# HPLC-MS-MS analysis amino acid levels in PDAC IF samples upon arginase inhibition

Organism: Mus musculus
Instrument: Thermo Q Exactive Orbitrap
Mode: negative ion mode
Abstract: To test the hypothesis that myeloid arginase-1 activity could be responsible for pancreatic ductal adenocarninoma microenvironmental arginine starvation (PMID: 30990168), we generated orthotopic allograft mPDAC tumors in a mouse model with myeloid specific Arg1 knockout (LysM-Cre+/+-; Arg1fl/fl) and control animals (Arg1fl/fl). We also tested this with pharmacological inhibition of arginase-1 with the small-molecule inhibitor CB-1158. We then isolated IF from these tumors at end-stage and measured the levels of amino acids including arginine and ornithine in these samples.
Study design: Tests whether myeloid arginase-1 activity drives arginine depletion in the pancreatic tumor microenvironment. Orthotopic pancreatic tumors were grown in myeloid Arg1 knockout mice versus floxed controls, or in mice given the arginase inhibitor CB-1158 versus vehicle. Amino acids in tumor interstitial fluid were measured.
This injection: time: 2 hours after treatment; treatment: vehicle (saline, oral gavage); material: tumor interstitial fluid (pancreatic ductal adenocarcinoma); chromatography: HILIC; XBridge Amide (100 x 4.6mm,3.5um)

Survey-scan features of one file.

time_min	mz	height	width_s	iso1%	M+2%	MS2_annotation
13.92	60.017	2.2e6	8	-	-
14.04	61.988	3.0e6	9	-	-
14.09	60.017	2.1e6	6	-	-
14.12	89.025	2.7e7	8	-	-
14.20	89.025	2.8e7	17	4	-
14.20	128.035	1.5e6	31	-	-	C5H6NO3-
14.22	101.024	9.7e5	63	-	-
14.27	61.988	3.4e6	34	-	-
14.30	60.017	2.4e6	18	-	-
14.30	96.970	2.1e6	20	-	-
14.32	155.002	2.9e6	111	-	-
14.45	119.035	5.1e6	27	-	-
14.45	165.019	1.7e6	93	-	-
14.48	60.017	2.0e6	6	-	-
14.53	89.025	2.7e7	6	-	-
14.53	60.017	1.9e6	9	-	-
14.53	133.014	1.3e6	27	-	-
14.53	88.041	9.9e5	9	-	-
14.60	90.028	9.8e5	8	-	-
14.63	101.024	9.2e5	17	-	-
14.68	96.970	2.1e6	6	-	-
14.68	165.019	1.7e6	29	-	-
14.68	128.035	1.4e6	11	-	-	C5H6NO3-
14.70	88.041	9.4e5	15	10	-
14.78	89.025	2.9e7	6	-	-
14.78	128.035	1.4e6	12	-	-
14.81	101.024	9.8e5	15	-	-
14.83	60.017	2.3e6	21	-	-
14.86	89.025	3.0e7	6	3	-
14.86	61.988	3.6e6	6	-	-
14.86	96.970	2.3e6	11	-	-
14.91	119.035	5.8e6	29	-	-
14.91	61.988	3.4e6	17	-	-
14.93	87.009	9.2e5	75	-	-
